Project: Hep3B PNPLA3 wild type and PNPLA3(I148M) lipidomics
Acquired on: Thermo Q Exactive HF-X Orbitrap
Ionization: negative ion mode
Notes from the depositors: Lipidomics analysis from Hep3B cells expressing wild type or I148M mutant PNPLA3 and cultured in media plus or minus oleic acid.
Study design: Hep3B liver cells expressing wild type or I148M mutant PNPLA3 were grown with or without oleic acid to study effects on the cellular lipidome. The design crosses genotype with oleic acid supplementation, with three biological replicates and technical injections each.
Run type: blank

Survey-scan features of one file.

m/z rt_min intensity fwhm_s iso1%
229.1443 22.38 2.1e4 9 -
759.7967 22.39 3.6e4 35 -
807.7803 22.39 3.3e4 16 -
804.8266 22.39 3.3e4 23 -
507.4780 22.39 3.1e4 13 -
683.6060 22.39 3.0e4 11 -
469.9132 22.41 3.3e4 23 -
493.4627 22.42 3.5e4 20 -
207.0884 22.44 3.0e4 10 -
530.3101 22.44 2.8e4 16 -
272.0196 22.44 2.6e4 10 -
506.9818 22.45 3.8e4 13 -
1018.8409 22.45 3.7e4 20 -
472.4072 22.45 3.5e4 4 -
437.4001 22.45 3.2e4 31 -
624.8687 22.45 3.1e4 12 -
233.9359 22.45 2.5e4 7 -
682.6187 22.47 2.8e4 7 -
260.0358 22.47 2.5e4 8 -
585.3436 22.47 2.2e4 9 -
248.9484 22.48 3.8e4 4 -
355.3219 22.48 3.5e4 14 -
229.0900 22.48 3.4e4 15 -
247.8197 22.48 2.9e4 15 -
497.4211 22.50 3.5e4 29 -
386.9399 22.50 3.3e4 58 -
364.8801 22.50 3.1e4 6 -
257.2123 22.50 2.6e4 12 -
249.1494 22.50 2.5e4 8 -
801.8445 22.51 3.2e4 14 -
859.8854 22.53 3.6e4 5 -
1008.9018 22.53 2.7e4 6 -
225.1132 22.53 2.1e4 12 -
483.4696 22.54 3.1e4 12 -
595.5685 22.54 3.1e4 20 -
285.2437 22.54 2.6e4 9 -
1079.8587 22.56 3.7e4 37 -
823.6237 22.56 3.7e4 50 -
444.8914 22.56 2.6e4 12 -
691.5556 22.56 2.2e4 18 -
787.8287 22.59 3.6e4 19 -
239.1287 22.59 3.4e4 44 -
1030.8775 22.59 3.4e4 5 -
1013.8792 22.59 3.3e4 20 -
326.9746 22.59 3.0e4 11 -
512.8785 22.59 2.9e4 6 -
317.2319 22.59 2.4e4 4 -
692.7015 22.59 2.2e4 8 -
226.9849 22.60 3.1e4 19 -
623.5991 22.60 2.9e4 7 -
421.2266 22.60 2.6e4 9 -
456.4142 22.62 3.7e4 7 -
401.9256 22.62 3.4e4 65 -
469.4536 22.62 2.0e4 6 -
1044.8549 22.63 3.7e4 5 -
774.6453 22.63 3.5e4 30 -
525.4516 22.63 3.3e4 19 -
520.9328 22.63 3.1e4 10 -
613.5664 22.63 2.7e4 17 -
453.9261 22.63 2.7e4 22 -
780.7520 22.65 3.2e4 21 -
720.7331 22.65 3.1e4 15 -
367.9609 22.65 2.8e4 6 -
327.2904 22.66 3.5e4 8 -
829.8755 22.66 3.5e4 19 -
355.3221 22.66 3.5e4 17 -
598.5497 22.66 3.3e4 18 -
250.1091 22.66 2.8e4 27 -
243.1965 22.66 2.8e4 7 -
535.5095 22.66 2.5e4 9 -
260.0357 22.66 2.4e4 6 -
472.4070 22.68 3.1e4 11 -
317.9512 22.68 3.1e4 35 -
860.8474 22.68 2.7e4 9 -
201.9404 22.68 2.4e4 9 -
801.8448 22.69 3.5e4 5 -
745.7821 22.69 2.8e4 6 -
707.6930 22.69 2.5e4 9 -
530.3098 22.69 2.3e4 9 -
714.8450 22.71 3.3e4 19 -
1141.8437 22.71 3.3e4 18 -
309.1715 22.71 2.5e4 6 -
392.9566 22.71 2.2e4 11 -
297.9246 22.71 2.0e4 6 -
214.9090 22.71 1.8e4 5 -
593.4441 22.72 3.2e4 7 -
299.9799 22.73 3.6e4 50 -
543.4448 22.73 3.5e4 53 -
469.9134 22.73 3.5e4 17 -
248.8915 22.73 3.4e4 9 -
250.9811 22.73 2.5e4 10 -
540.5089 22.73 2.3e4 6 -
643.5342 22.75 3.2e4 17 -
280.8982 22.75 2.5e4 12 -
352.9885 22.75 2.3e4 5 -
369.9649 22.76 3.3e4 9 -
740.8477 22.76 3.3e4 21 -
463.3261 22.76 3.1e4 41 -
212.9987 22.76 2.4e4 11 -
243.1237 22.76 2.2e4 13 -
